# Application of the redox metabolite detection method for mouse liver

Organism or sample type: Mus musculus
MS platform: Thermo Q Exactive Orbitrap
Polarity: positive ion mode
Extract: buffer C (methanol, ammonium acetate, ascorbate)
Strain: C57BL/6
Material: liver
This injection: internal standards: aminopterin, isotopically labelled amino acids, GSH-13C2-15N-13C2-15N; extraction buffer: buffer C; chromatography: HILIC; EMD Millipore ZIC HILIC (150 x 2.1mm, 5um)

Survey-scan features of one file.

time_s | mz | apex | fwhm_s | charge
803 | 179.128 | 3.7e4 | 24 | -
803 | 572.488 | 3.7e4 | 28 | -
803 | 220.133 | 3.2e4 | 13 | -
803 | 168.123 | 3.1e4 | 13 | -
803 | 198.906 | 2.8e4 | 28 | -
803 | 180.045 | 2.5e4 | 46 | -
803 | 178.123 | 2.4e4 | 11 | -
803 | 172.097 | 2.4e4 | 20 | -
806 | 162.112 | 1.4e5 | 37 | -
806 | 488.358 | 3.9e4 | 152 | -
806 | 333.334 | 3.7e4 | 37 | -
806 | 218.895 | 3.1e4 | 11 | -
806 | 174.992 | 3.0e4 | 48 | -
806 | 185.117 | 2.9e4 | 15 | -
806 | 119.090 | 2.7e4 | 11 | -
806 | 155.118 | 2.6e4 | 28 | -
806 | 521.381 | 2.5e4 | 20 | -
806 | 415.211 | 2.4e4 | 26 | -
806 | 138.091 | 2.4e4 | 22 | -
808 | 557.246 | 4.0e4 | 22 | -
808 | 82.014 | 3.4e4 | 11 | -
808 | 274.944 | 3.4e4 | 48 | -
808 | 233.175 | 3.2e4 | 88 | -
808 | 340.267 | 2.6e4 | 11 | -
808 | 169.122 | 2.6e4 | 13 | -
808 | 125.096 | 2.5e4 | 11 | -
810 | 162.132 | 6.9e4 | 22 | -
810 | 137.984 | 4.8e4 | 121 | -
810 | 435.300 | 3.0e4 | 39 | -
810 | 166.107 | 2.7e4 | 11 | -
810 | 117.102 | 2.5e4 | 9 | -
812 | 121.040 | 4.4e4 | 310 | -
812 | 394.352 | 2.9e4 | 15 | -
812 | 143.107 | 2.8e4 | 20 | -
817 | 139.018 | 1.7e5 | 22 | -
817 | 122.006 | 5.1e4 | 183 | -
817 | 476.394 | 4.0e4 | 33 | -
817 | 242.914 | 3.4e4 | 53 | -
817 | 572.488 | 3.3e4 | 20 | -
817 | 151.112 | 3.3e4 | 9 | -
817 | 308.885 | 3.1e4 | 31 | -
819 | 268.893 | 5.2e4 | 50 | -
819 | 203.956 | 4.9e4 | 119 | -
819 | 240.142 | 3.0e4 | 15 | -
819 | 209.154 | 2.9e4 | 22 | -
819 | 260.912 | 2.9e4 | 11 | -
819 | 225.196 | 2.4e4 | 15 | -
821 | 342.139 | 1.6e5 | 24 | -
821 | 364.121 | 7.6e4 | 13 | -
821 | 325.160 | 5.5e4 | 20 | -
821 | 202.069 | 5.4e4 | 46 | -
821 | 203.053 | 5.3e4 | 39 | -
821 | 316.188 | 4.7e4 | 42 | -
821 | 156.138 | 3.8e4 | 75 | -
821 | 309.129 | 3.5e4 | 13 | -
821 | 244.933 | 2.6e4 | 24 | -
821 | 493.349 | 2.5e4 | 13 | -
823 | 274.910 | 3.4e4 | 55 | -
823 | 219.983 | 2.6e4 | 13 | -
823 | 357.283 | 2.5e4 | 9 | -
823 | 183.102 | 2.4e4 | 15 | -
825 | 238.898 | 2.8e4 | 11 | -
827 | 208.191 | 3.0e4 | 15 | -
827 | 185.117 | 2.8e4 | 11 | -
827 | 204.087 | 2.4e4 | 9 | -
830 | 157.170 | 1.3e5 | 67 | -
830 | 111.092 | 4.2e4 | 35 | -
830 | 147.169 | 3.8e4 | 31 | -
830 | 557.246 | 3.5e4 | 32 | -
830 | 240.096 | 3.1e4 | 15 | -
830 | 144.138 | 3.0e4 | 22 | -
830 | 203.150 | 3.0e4 | 9 | -
830 | 226.936 | 2.7e4 | 22 | -
830 | 90.055 | 2.5e4 | 9 | -
832 | 545.460 | 3.3e4 | 24 | -
832 | 141.066 | 3.2e4 | 13 | -
832 | 327.078 | 3.1e4 | 14 | -
832 | 403.305 | 3.0e4 | 15 | -
834 | 160.076 | 2.6e5 | 72 | -
834 | 229.236 | 2.4e4 | 9 | -
836 | 399.144 | 3.4e4 | 28 | -
836 | 116.053 | 3.4e4 | 64 | -
836 | 312.167 | 2.6e4 | 8 | -
838 | 714.642 | 8.6e4 | 31 | -
838 | 161.079 | 3.0e4 | 21 | -
841 | 297.041 | 5.9e4 | 28 | -
841 | 835.204 | 5.1e4 | 11 | -
841 | 333.334 | 3.2e4 | 20 | -
842 | 881.381 | 6.4e4 | 17 | -
842 | 177.102 | 6.3e4 | 62 | -
842 | 147.106 | 5.2e4 | 13 | -
842 | 147.119 | 5.2e4 | 15 | -
842 | 249.067 | 5.0e4 | 29 | -
842 | 363.046 | 4.8e4 | 22 | -
842 | 371.315 | 4.3e4 | 44 | -
842 | 705.471 | 3.8e4 | 13 | -
842 | 415.042 | 3.7e4 | 100 | -
842 | 659.823 | 3.3e4 | 19 | -
842 | 424.363 | 3.2e4 | 12 | -
842 | 526.431 | 2.9e4 | 32 | -
